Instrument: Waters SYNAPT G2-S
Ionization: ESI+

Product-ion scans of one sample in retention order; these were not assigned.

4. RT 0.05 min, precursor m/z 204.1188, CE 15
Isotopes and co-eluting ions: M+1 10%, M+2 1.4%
83.9890	5
85.0211	44
85.0716	12
104.0422	4
112.1046	100
113.1099	8
122.9376	6
124.0185	10
134.0293	6
152.1030	5
169.0397	7
191.1112	5
191.1368	7
192.0880	11
204.1165	31

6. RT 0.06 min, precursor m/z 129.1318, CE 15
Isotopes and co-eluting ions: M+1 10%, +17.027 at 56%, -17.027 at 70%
84.0732	63
91.0209	31
112.1055	100
129.1320	21

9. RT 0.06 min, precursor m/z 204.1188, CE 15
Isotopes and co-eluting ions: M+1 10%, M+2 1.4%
84.0739	24
85.0202	15
86.0238	5
92.0425	6
98.9509	6
112.1048	100
113.1093	13
121.0594	4
129.0711	8
144.0969	5
145.0677	8
152.1171	6
179.1150	5
185.0685	5
204.1225	6

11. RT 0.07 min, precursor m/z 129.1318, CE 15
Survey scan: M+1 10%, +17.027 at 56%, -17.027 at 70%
84.0734	64
85.0777	17
112.1052	100
129.1332	34

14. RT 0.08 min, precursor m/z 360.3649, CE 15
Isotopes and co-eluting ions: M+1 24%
91.0476	16
92.0501	2
230.1998	3
268.2979	39
269.2993	5
360.3654	100

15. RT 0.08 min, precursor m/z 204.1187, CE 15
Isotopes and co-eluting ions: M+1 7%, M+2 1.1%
85.0204	40
112.1059	100
113.1125	18
122.8722	8
129.0783	11
129.1298	18
131.0983	17
144.0953	24
148.1056	13
149.0584	7
162.0600	10
202.0731	10
204.1191	14

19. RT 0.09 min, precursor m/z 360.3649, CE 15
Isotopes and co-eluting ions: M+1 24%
91.0474	30
92.0486	3
136.1046	2
268.2979	42
269.2961	4
269.3020	5
307.1014	2
360.3651	100

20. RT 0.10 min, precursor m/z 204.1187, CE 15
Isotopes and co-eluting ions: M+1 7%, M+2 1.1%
82.8906	14
82.9899	18
84.0721	23
85.0219	100
92.0506	10
96.0592	9
112.1045	91
112.1239	42
113.1083	8
124.0199	20
129.1354	14
138.0471	10
144.0926	14
145.0414	47
189.0960	16

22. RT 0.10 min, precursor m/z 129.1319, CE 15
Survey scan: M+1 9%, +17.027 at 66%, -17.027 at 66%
88.0937	21
112.1035	100
112.1069	32
129.1354	22

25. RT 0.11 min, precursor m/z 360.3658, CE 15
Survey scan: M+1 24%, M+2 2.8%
91.0471	13
268.2986	43
269.3028	5
360.3658	100

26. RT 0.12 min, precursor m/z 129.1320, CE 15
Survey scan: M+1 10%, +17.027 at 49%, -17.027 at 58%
75.9728	22
84.0746	100
112.1029	45
112.1078	63
129.1316	21

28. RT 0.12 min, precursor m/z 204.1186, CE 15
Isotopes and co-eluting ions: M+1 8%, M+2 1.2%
58.0578	6
84.0353	4
84.0727	21
85.0212	21
85.0778	7
112.1060	100
113.1104	4
115.0463	5
145.0519	22
145.1008	7
149.0754	9
164.0545	18

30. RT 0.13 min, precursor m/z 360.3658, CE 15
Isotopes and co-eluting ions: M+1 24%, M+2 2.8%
91.0465	14
268.2981	43
269.2968	5
269.3025	6
360.3659	100

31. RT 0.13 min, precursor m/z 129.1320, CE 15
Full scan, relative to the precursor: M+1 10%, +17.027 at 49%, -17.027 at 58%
84.0726	57
112.1047	100
113.1092	30

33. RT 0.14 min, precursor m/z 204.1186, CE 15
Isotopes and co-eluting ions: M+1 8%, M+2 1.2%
72.0730	11
84.0746	32
85.0214	32
85.0756	8
107.0513	6
112.1053	100
118.0601	8
120.0774	11
129.1314	19
136.0549	6
144.0941	12
146.0225	11
146.0645	8
148.0737	11
149.0558	4
151.0471	12
169.0346	18
193.0855	6
200.1843	14

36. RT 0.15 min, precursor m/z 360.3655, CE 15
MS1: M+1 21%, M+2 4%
91.0460	12
91.0495	5
93.0923	2
236.1579	2
268.2976	46
269.3015	11
360.3651	100

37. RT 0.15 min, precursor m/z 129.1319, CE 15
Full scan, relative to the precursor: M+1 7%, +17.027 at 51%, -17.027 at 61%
72.0744	84
112.1046	89
113.1084	100

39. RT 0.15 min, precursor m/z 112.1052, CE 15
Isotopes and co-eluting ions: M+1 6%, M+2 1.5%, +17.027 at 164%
84.0740	100
112.1078	97

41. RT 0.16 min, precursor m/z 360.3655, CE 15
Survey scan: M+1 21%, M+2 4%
91.0469	7
92.0508	2
200.9301	1
268.2982	33
268.3347	1
268.8834	2
269.3013	14
292.0674	2
344.9060	1
360.3654	100

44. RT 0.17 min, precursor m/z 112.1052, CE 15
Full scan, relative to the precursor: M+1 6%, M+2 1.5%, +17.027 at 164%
112.1068	100

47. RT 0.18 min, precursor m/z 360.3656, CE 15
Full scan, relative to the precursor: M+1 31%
91.0468	7
212.7545	2
244.1181	1
252.2341	2
268.2988	28
269.2947	2
269.3044	6
286.3099	2
334.1817	2
360.3653	100

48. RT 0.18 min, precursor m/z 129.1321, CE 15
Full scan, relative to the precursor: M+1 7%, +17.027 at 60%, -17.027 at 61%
58.0573	29
84.0737	100
112.1047	71
129.1311	56

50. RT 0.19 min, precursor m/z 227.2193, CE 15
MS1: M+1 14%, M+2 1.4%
56.0423	9
70.0584	8
84.0735	28
85.9370	13
99.0841	21
100.0811	5
112.1049	100
113.1077	22
113.1134	5
122.0390	5
127.0490	5
127.9472	5
129.1311	9
129.1346	17
131.0051	8
142.0806	10
186.0905	7
203.2555	5
214.1083	4
227.2211	8

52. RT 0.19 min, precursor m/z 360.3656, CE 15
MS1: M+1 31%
91.0464	14
92.0489	3
96.0725	1
196.1304	2
252.2328	1
268.2978	29
269.3007	8
356.9281	2
360.3644	100

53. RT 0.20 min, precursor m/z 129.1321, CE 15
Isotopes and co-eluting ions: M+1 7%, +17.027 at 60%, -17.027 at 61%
84.0345	35
84.0738	100
92.0318	19
104.0523	53
112.1035	65

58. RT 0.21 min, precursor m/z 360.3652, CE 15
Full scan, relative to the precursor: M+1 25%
91.0472	6
92.0519	2
268.2974	48
269.2992	10
360.3647	100

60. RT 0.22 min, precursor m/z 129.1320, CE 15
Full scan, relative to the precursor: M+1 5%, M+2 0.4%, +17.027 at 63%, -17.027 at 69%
84.0707	37
84.0746	64
112.1030	100
117.0494	23
129.1323	55

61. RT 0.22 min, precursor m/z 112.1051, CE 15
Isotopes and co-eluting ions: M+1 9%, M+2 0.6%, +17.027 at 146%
83.9893	29
84.0706	83
84.0755	58
95.0165	100

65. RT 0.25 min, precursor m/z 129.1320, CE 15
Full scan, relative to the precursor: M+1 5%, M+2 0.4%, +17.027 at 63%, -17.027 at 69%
84.0727	100
112.1035	51
113.1049	31
129.1324	25

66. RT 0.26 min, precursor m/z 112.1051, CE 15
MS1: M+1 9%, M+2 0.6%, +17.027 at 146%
84.0738	100
84.2949	12
112.1039	38

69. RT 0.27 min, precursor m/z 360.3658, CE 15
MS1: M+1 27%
91.0464	12
134.0926	1
152.1353	2
197.9994	2
268.2973	35
269.3020	4
360.3670	100

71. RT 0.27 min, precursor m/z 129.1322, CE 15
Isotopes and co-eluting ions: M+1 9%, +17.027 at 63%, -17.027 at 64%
63.8879	53
65.9385	30
84.0730	100
84.0765	92
85.0781	44
112.1062	57
113.1069	80
114.1115	29

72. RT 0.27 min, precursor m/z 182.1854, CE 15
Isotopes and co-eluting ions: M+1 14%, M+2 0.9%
96.0606	46
112.1048	19
123.1092	17
137.0274	10
138.0032	22
182.1831	100

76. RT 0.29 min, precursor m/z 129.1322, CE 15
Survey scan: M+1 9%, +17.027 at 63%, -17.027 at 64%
85.0765	18
112.1056	100
113.1102	16
129.1331	8

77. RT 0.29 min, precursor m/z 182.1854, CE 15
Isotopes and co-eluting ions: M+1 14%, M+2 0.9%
62.9818	7
97.9443	11
98.0882	14
102.9616	12
122.0538	7
122.0775	10
142.0724	9
153.0518	7
164.0385	18
182.1821	31
182.1863	100

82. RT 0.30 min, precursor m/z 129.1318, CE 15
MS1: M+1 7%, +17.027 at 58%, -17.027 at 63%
55.1425	24
84.0734	53
112.1065	100
114.6161	24

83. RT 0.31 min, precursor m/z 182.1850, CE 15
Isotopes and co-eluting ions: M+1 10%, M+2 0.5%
71.0519	50
83.0792	63
110.0646	42
123.1097	100
125.8762	39
149.1049	66
155.0527	45
165.0986	71

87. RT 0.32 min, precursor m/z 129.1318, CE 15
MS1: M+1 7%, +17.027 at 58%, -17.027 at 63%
75.0425	33
84.0741	100
112.1058	37

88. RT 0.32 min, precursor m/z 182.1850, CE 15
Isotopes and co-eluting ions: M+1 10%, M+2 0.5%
108.0363	17
113.0628	32
129.0535	30
138.1185	17
165.0966	100
182.1821	35
182.1872	19

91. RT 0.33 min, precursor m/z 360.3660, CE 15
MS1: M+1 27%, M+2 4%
91.0469	17
268.2983	32
269.3008	11
283.1110	2
285.2105	2
286.3139	2
291.9295	2
324.9896	2
360.3651	100
